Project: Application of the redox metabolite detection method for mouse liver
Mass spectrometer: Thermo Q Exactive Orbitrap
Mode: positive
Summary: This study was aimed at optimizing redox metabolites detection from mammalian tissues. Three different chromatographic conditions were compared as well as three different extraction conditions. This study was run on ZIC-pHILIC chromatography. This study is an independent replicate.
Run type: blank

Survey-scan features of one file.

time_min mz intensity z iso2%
7.68 82.014 2.2e4 - -
7.68 204.123 1.9e4 - -
7.71 267.172 2.2e4 - -
7.71 304.937 2.0e4 - -
7.71 312.362 1.9e4 - -
7.73 103.956 2.5e4 - -
7.73 137.096 2.3e4 - -
7.73 189.123 2.1e4 - -
7.73 208.154 1.9e4 - -
7.76 262.246 2.5e4 - -
7.76 187.097 2.4e4 - -
7.76 164.981 2.3e4 - -
7.76 293.196 1.9e4 - -
7.79 131.118 2.7e4 - -
7.79 89.071 2.5e4 - -
7.79 237.185 2.0e4 - -
7.79 125.060 1.8e4 - -
7.81 298.347 2.3e4 - -
7.81 181.159 2.1e4 - -
7.81 206.089 1.6e4 - -
7.84 278.903 2.8e4 - -
7.84 346.031 2.7e4 - -
7.84 364.136 2.3e4 - -
7.86 552.215 2.6e4 - -
7.86 255.232 2.4e4 - -
7.86 288.253 2.3e4 - -
7.86 191.111 2.0e4 - -
7.89 180.102 2.9e4 - -
7.89 305.251 2.6e4 - -
7.89 211.133 2.5e4 - -
7.89 182.009 2.5e4 - -
7.89 445.120 2.4e4 - -
7.89 227.164 2.3e4 - -
7.89 183.175 2.2e4 - -
7.89 272.258 2.1e4 - -
7.89 518.432 1.9e4 - -
7.89 333.300 1.9e4 - -
7.89 266.160 1.8e4 - -
7.91 199.001 2.7e4 - -
7.91 165.091 2.4e4 - -
7.91 221.117 2.4e4 - -
7.91 204.940 2.1e4 - -
7.91 833.239 1.9e4 - -
7.94 464.144 3.0e4 - -
7.94 179.092 2.5e4 - -
7.94 275.164 2.1e4 - -
7.94 277.237 2.0e4 - -
7.94 490.401 1.6e4 - -
7.96 254.994 2.4e4 - -
7.96 175.112 2.1e4 - -
7.96 145.122 2.0e4 - -
7.99 509.324 2.5e4 - -
7.99 223.064 2.1e4 - -
7.99 149.096 2.0e4 - -
7.99 306.263 1.7e4 - -
7.99 200.013 1.7e4 - -
8.01 264.253 2.3e4 - -
8.01 124.041 2.1e4 - -
8.01 181.159 1.9e4 - -
8.04 171.102 2.7e4 - -
8.04 154.123 2.4e4 - -
8.04 238.180 1.9e4 - -
8.04 130.933 1.7e4 - -
8.06 388.342 2.4e4 - -
8.06 155.070 2.4e4 - -
8.06 189.123 1.8e4 - -
8.09 213.149 2.3e4 - -
8.09 111.055 1.9e4 - -
8.11 223.169 2.5e4 - -
8.11 91.054 2.1e4 - -
8.11 628.550 2.0e4 - -
8.11 242.284 1.7e4 - -
8.14 137.096 2.9e4 - -
8.14 212.986 2.7e4 - -
8.14 167.045 2.4e4 - -
8.14 344.228 2.4e4 - -
8.14 160.097 2.3e4 - -
8.14 227.128 2.0e4 - -
8.14 449.337 1.7e4 - -
8.16 305.251 2.6e4 - -
8.16 577.413 2.3e4 - -
8.16 80.050 2.3e4 - -
8.16 133.101 1.9e4 - -
8.16 158.081 1.9e4 - -
8.19 178.131 3.1e4 - -
8.19 127.087 2.1e4 - -
8.19 155.154 2.0e4 - -
8.19 533.388 2.0e4 - -
8.21 476.199 2.7e4 - -
8.21 131.118 2.3e4 - -
8.21 225.185 2.0e4 - -
8.24 200.173 2.4e4 - -
8.24 175.097 2.2e4 - -
8.24 425.214 2.0e4 - -
8.24 698.254 1.7e4 - -
8.26 460.269 2.9e4 - -
8.26 298.347 2.5e4 - -
8.26 291.253 2.4e4 - -
8.26 145.986 2.0e4 - -
8.26 175.119 1.9e4 - -
